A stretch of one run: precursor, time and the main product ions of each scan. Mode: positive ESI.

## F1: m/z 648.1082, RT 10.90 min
117.093  3, 337.105  12, 351.224  2, 380.245  2, 389.252  6, 409.267  3, 438.287  2, 447.293  4, 467.310  3, 496.328  3,
505.333  4, 563.376  4, 621.417  5, 648.107  100

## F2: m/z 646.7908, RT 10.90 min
117.092  55, 203.095  33, 215.148  28, 331.210  27, 337.104  100, 380.247  31, 389.252  26, 409.271  36, 447.292  46, 496.335  30,
496.826  27, 505.338  44, 563.377  42, 621.422  45

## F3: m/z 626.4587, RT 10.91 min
117.091  3, 393.968  2, 456.990  1, 476.995  2, 477.992  2, 478.989  3, 540.007  2, 541.009  11, 542.008  2, 559.018  3,
622.028  2, 623.032  100, 623.372  2, 624.034  23

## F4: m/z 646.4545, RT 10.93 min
117.091  69, 175.134  55, 337.103  100, 351.230  50, 380.246  60, 389.248  57, 409.262  44, 438.289  54, 447.290  94, 467.310  58,
505.336  78, 563.374  76, 583.397  43, 621.418  62

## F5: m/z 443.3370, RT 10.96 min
399.242  8, 441.318  9, 443.333  100

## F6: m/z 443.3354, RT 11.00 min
315.099  4, 333.109  5, 399.230  6, 441.320  5, 443.335  100

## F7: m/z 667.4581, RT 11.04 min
186.124  5, 233.176  5, 380.250  6, 389.250  11, 409.271  6, 409.777  4, 438.288  9, 447.295  5, 496.336  4, 496.835  4,
505.336  7, 554.372  4, 621.424  9, 667.452  100

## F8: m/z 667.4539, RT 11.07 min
175.134  3, 186.121  3, 380.241  3, 380.746  3, 389.255  5, 438.286  6, 447.293  7, 467.303  6, 496.329  4, 505.341  3,
525.852  3, 563.378  4, 621.420  6, 667.452  100

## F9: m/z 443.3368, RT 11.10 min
259.033  5, 389.162  4, 399.246  5, 441.312  7, 443.336  100

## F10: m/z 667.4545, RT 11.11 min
117.092  3, 351.223  3, 380.244  4, 389.251  5, 409.271  5, 438.290  5, 447.295  5, 467.311  3, 496.332  4, 505.337  7,
525.352  4, 563.376  3, 621.420  4, 667.454  100

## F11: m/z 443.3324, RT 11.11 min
315.099  5, 399.232  6, 441.318  6, 443.333  100

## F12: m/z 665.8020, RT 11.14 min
117.091  85, 186.121  50, 380.245  45, 389.249  85, 409.264  93, 409.768  64, 438.288  74, 438.788  75, 447.293  100, 467.306  74,
496.329  59, 505.334  81, 563.378  78, 621.416  73

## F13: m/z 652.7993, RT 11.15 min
108.084  17, 117.092  8, 137.106  13, 157.124  8, 166.125  6, 175.135  12, 233.177  7, 337.106  100, 338.107  22, 371.234  7,
447.292  8, 505.331  6, 563.376  7, 621.415  8

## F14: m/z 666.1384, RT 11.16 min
117.090  39, 186.125  43, 331.208  43, 351.226  54, 380.243  49, 389.254  82, 409.265  75, 438.286  44, 447.291  100, 467.314  63,
496.333  73, 505.336  93, 563.377  81, 621.417  51

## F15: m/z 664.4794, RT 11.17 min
117.090  60, 175.133  63, 186.125  58, 351.227  51, 380.248  72, 389.252  75, 409.264  64, 438.286  70, 447.292  87, 467.313  60,
496.332  63, 505.336  94, 563.376  49, 621.420  100

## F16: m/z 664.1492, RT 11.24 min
380.245  48, 380.748  50, 389.251  85, 409.266  79, 409.768  50, 438.290  69, 438.788  75, 447.292  100, 467.312  86, 496.332  77,
496.829  58, 505.336  73, 563.379  72, 621.421  54

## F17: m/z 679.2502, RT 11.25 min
115.075  4, 117.091  4, 288.879  6, 337.107  47, 338.108  8, 365.136  100, 366.139  25, 367.141  5, 496.336  4, 677.124  4,
677.418  10

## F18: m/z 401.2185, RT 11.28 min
115.963  10, 116.974  5, 133.973  7, 163.075  5, 248.072  6, 352.682  18, 353.181  18, 353.674  7, 373.959  5, 399.231  4,
399.309  100

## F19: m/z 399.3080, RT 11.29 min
105.034  4, 115.963  7, 352.683  16, 353.183  7, 353.678  6, 399.307  100

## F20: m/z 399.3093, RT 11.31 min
115.966  7, 133.974  8, 352.677  12, 397.287  5, 399.308  100

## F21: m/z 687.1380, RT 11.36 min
117.092  4, 389.249  4, 409.266  5, 438.791  5, 447.292  6, 467.307  8, 467.808  4, 496.330  4, 505.338  4, 525.351  4,
563.383  5, 621.419  6, 679.462  8, 687.135  100

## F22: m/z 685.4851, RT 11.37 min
117.091  44, 157.102  50, 380.245  82, 380.752  51, 389.258  51, 438.290  45, 447.294  68, 496.325  94, 496.832  57, 505.338  73,
525.351  51, 563.374  75, 621.415  49, 679.464  100

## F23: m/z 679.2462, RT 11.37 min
117.091  7, 337.106  41, 338.111  13, 365.135  100, 366.136  22, 389.252  15, 409.268  17, 409.766  9, 438.780  7, 447.297  8,
467.312  12, 505.336  8, 563.386  7, 677.415  11

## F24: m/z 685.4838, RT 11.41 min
117.090  67, 380.245  64, 389.252  46, 409.267  57, 438.290  100, 447.290  44, 467.314  60, 467.809  44, 496.329  55, 505.332  60,
525.352  38, 563.379  70, 621.421  52, 679.463  81

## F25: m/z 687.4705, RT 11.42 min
117.089  5, 380.245  9, 409.267  13, 438.287  9, 447.292  9, 467.310  9, 467.811  7, 496.329  9, 496.831  6, 505.336  9,
563.380  8, 621.428  8, 679.457  9, 687.470  100

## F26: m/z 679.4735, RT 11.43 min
117.091  13, 337.105  50, 338.109  13, 351.224  15, 365.136  100, 366.141  23, 380.246  21, 409.261  15, 438.289  15, 447.293  18,
467.312  14, 496.335  14, 505.333  18, 621.425  12

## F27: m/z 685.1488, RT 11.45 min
175.133  50, 313.199  39, 380.250  51, 389.253  49, 409.268  67, 438.290  80, 438.787  39, 447.294  95, 467.308  84, 496.325  56,
505.328  53, 563.378  68, 621.417  63, 679.461  100

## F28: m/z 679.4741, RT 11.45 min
117.090  13, 337.106  48, 365.136  100, 366.139  26, 380.244  16, 389.250  17, 438.288  25, 447.294  18, 467.308  27, 496.329  14,
505.338  13, 563.374  17, 621.422  14, 677.406  12

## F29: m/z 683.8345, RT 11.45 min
117.091  54, 175.134  58, 380.245  64, 389.251  89, 409.268  95, 438.287  98, 438.792  86, 447.292  85, 467.309  100, 496.334  53,
505.337  75, 563.376  68, 621.421  95, 679.460  88

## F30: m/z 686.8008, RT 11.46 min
351.227  4, 380.247  5, 389.251  5, 409.267  7, 438.292  6, 447.293  8, 467.310  7, 496.325  4, 505.336  5, 525.353  5,
563.376  6, 621.420  6, 679.462  6, 686.801  100

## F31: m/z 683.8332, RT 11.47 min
117.091  51, 380.245  57, 380.752  51, 389.252  78, 409.266  74, 438.286  78, 447.292  100, 467.309  68, 467.807  55, 496.332  62,
505.336  78, 563.380  69, 621.420  63, 679.459  50

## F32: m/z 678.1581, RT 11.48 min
117.090  11, 175.132  12, 337.106  47, 365.136  100, 366.140  21, 380.243  15, 389.255  11, 409.266  12, 438.287  13, 447.299  12,
467.305  15, 496.332  15, 505.331  14, 525.350  11

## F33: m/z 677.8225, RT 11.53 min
337.104  56, 338.104  8, 365.137  100, 366.140  18, 380.246  18, 389.245  9, 409.261  9, 438.289  16, 447.296  11, 467.311  12,
496.327  7, 496.833  9, 505.334  10, 621.419  13

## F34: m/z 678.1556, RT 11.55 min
117.089  8, 337.106  57, 365.138  100, 366.141  20, 380.243  9, 409.268  10, 438.289  13, 438.787  8, 447.296  10, 467.308  16,
496.332  13, 496.835  9, 505.334  8, 621.418  8

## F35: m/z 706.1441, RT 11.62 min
157.126  5, 365.136  100, 366.137  12, 389.255  5, 409.265  8, 409.766  5, 438.288  9, 447.302  7, 466.292  5, 496.330  6,
505.337  9, 525.352  9, 525.852  6, 706.148  95

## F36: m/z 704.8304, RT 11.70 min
233.174  12, 365.137  100, 380.244  20, 389.255  18, 409.268  12, 438.288  19, 447.291  16, 467.314  19, 467.809  13, 496.326  19,
505.333  19, 563.383  12, 621.417  12, 679.465  17

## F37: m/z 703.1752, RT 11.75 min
117.090  66, 175.132  54, 365.138  99, 389.251  57, 409.267  78, 438.287  77, 447.295  93, 467.306  100, 467.814  59, 505.336  67,
525.349  89, 563.371  72, 621.422  57, 679.457  76

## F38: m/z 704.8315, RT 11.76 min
117.090  35, 365.135  100, 389.247  35, 409.267  52, 438.288  76, 447.294  54, 467.309  56, 467.811  32, 496.330  44, 505.333  43,
525.349  41, 563.374  43, 621.417  47, 679.460  42

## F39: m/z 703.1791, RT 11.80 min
175.133  44, 365.136  92, 380.249  60, 389.254  88, 409.269  100, 438.288  68, 447.293  83, 467.308  83, 467.808  54, 496.326  55,
505.333  50, 525.352  59, 621.422  48, 679.467  72

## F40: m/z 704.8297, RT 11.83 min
117.092  33, 365.135  100, 389.252  36, 409.266  36, 409.770  28, 438.288  47, 447.291  45, 467.313  50, 496.329  50, 505.335  31,
525.351  36, 563.376  50, 621.418  38, 679.459  43

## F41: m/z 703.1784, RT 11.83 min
365.135  95, 380.245  51, 380.745  58, 389.250  51, 409.268  73, 438.290  49, 438.788  55, 447.293  100, 467.307  70, 496.330  81,
505.334  78, 525.350  65, 563.379  58, 679.460  67

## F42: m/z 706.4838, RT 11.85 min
365.135  15, 380.248  4, 409.266  9, 438.288  8, 447.292  5, 467.308  7, 496.330  5, 496.830  4, 505.338  4, 525.351  6,
563.376  4, 621.418  4, 679.459  6, 706.484  100

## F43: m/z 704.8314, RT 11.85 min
175.130  28, 365.136  100, 380.246  40, 389.251  43, 409.268  44, 438.288  55, 447.292  58, 467.312  50, 496.331  36, 505.333  43,
525.352  36, 563.371  33, 621.413  32, 679.461  35

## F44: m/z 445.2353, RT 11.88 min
179.069  7, 315.095  7, 333.113  5, 389.169  11, 443.336  100, 445.236  37

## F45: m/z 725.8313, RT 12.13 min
157.124  1, 215.150  1, 380.741  1, 389.247  1, 429.292  2, 438.284  2, 447.290  2, 467.301  1, 496.333  2, 525.357  2,
525.849  1, 603.402  1, 724.246  3, 725.830  100

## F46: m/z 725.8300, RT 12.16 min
158.963  3, 226.953  6, 252.878  5, 320.865  7, 388.854  5, 456.841  3, 706.163  3, 706.480  2, 725.829  100

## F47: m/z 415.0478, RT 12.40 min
105.033  36, 149.060  100, 150.063  13, 150.985  13, 168.996  4, 176.999  4, 194.974  5, 195.011  7, 212.985  12, 230.996  4,
239.000  18, 265.019  4, 283.027  29, 284.032  3

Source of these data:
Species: Homo sapiens
Acquired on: maXis
Preparation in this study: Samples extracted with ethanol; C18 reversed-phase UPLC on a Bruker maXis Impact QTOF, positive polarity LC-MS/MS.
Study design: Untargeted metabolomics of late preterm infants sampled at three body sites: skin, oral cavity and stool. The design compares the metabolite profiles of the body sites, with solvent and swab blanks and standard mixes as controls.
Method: C18 RP-UPLC maXis Impact positive mode
Material: skin swab
Clinical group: healthy late preterm infant
